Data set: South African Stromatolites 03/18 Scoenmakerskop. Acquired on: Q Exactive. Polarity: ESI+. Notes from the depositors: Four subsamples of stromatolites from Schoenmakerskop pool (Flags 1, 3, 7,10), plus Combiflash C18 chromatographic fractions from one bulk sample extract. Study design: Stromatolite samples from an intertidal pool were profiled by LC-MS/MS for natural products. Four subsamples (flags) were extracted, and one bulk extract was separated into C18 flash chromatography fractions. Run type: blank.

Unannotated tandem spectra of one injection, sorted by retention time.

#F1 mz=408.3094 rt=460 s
81.0188[100] 90.9768[9]
94.0265[33] 108.0423[8]
122.0579[8] 136.0738[16]
150.0883[12] 164.1047[12]
178.1205[19] 192.1356[12]
206.1517[15] 221.1753[24]
236.1633[7] 248.1638[10]
250.1516[8] 250.1779[75]
266.1729[13] 322.8788[7]

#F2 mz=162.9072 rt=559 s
77.1113[17] 80.9483[100]
105.0332[72] 122.0712[41]

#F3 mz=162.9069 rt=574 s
80.9482[100] 91.9021[23]
105.0337[32] 122.0712[35]

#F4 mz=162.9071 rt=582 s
80.9480[100] 105.0336[28]
122.0711[41]

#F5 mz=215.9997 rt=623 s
87.9772[100] 88.0602[2]
121.1012[3] 123.0809[4]
173.9888[62] 175.0344[5]

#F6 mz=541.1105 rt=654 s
91.0574[24] 93.0546[10]
167.0554[33] 168.0565[16]
169.0531[25] 170.0553[8]
225.0611[8] 299.0612[12]
300.0624[31] 301.0596[83]
302.0602[100] 303.0576[51]
304.0607[38] 347.9761[13]
348.9723[9] 419.0336[10]
420.0353[18] 508.1039[18]

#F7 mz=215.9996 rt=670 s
87.9771[100] 123.0805[4]
173.9887[59] 175.0350[4]

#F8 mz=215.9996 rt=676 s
87.9771[100] 111.1170[2]
121.1011[3] 123.0806[4]
147.8647[2] 173.9886[66]
175.0339[3]

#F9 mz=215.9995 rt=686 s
84.0562[2] 87.9771[100]
121.1018[2] 123.0806[4]
168.0876[2] 173.9887[68]
175.0339[5]

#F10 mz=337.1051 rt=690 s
90.9764[15] 95.8888[5]
235.1263[7] 254.9836[6]
337.1037[100]

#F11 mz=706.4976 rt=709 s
75.8928[5] 143.8209[5]
311.0961[6] 327.0771[12]
355.9358[6] 383.1389[32]
439.2036[63] 495.2668[100]
551.3288[58] 607.3909[59]
632.5298[6] 663.4531[49]

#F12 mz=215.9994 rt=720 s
87.9771[100] 101.0604[3]
108.8855[3] 144.8935[2]
173.9887[71]

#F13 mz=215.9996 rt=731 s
87.9772[100] 120.0066[2]
123.0806[3] 173.9886[61]
175.0336[4]

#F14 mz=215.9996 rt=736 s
87.9771[100] 98.0704[2]
121.1014[3] 148.1506[3]
173.9889[63] 175.0343[4]
175.0980[2] 187.9945[2]

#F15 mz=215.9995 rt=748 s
87.9771[100] 123.0808[4]
173.9888[69] 175.0345[4]

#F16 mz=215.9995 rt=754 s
87.9771[100] 120.1091[2]
121.1008[3] 123.0805[3]
173.9887[57] 175.0337[2]
204.0631[2]

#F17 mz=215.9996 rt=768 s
87.9771[100] 94.1126[2]
123.0809[4] 173.9888[59]

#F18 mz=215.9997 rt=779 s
87.9772[100] 123.0805[4]
173.9889[59] 175.0342[5]

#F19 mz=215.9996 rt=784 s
83.0672[2] 87.9771[100]
123.0805[5] 134.9705[2]
173.9888[59]

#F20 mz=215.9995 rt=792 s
87.9771[100] 121.1019[3]
123.0801[4] 173.9889[61]
175.0343[4]

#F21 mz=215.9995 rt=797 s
87.9771[100] 114.9852[2]
123.0803[4] 128.1436[2]
136.9751[2] 169.1125[3]
173.9887[64] 175.0343[4]

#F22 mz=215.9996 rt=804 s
87.9771[100] 121.1013[4]
123.0804[3] 173.9887[67]
179.1275[3] 191.8015[2]
192.0389[2]

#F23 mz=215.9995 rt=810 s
87.9771[100] 173.9889[59]
175.0350[5]

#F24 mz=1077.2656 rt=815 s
91.0575[24] 91.9035[16]
149.0469[5] 301.0591[9]
355.0710[8] 356.0685[10]
357.0675[9] 358.0688[8]
361.0267[10] 862.2627[8]
1037.4980[8] 1077.2625[100]

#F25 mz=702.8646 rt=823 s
90.9767[33] 158.9642[45]
226.9517[100] 294.9391[5]
362.9265[23] 430.9160[6]

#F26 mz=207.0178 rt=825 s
115.9642[100] 116.9720[8]
133.9748[35] 156.9909[9]
165.1137[2] 165.9912[7]
184.0018[14] 207.0184[2]
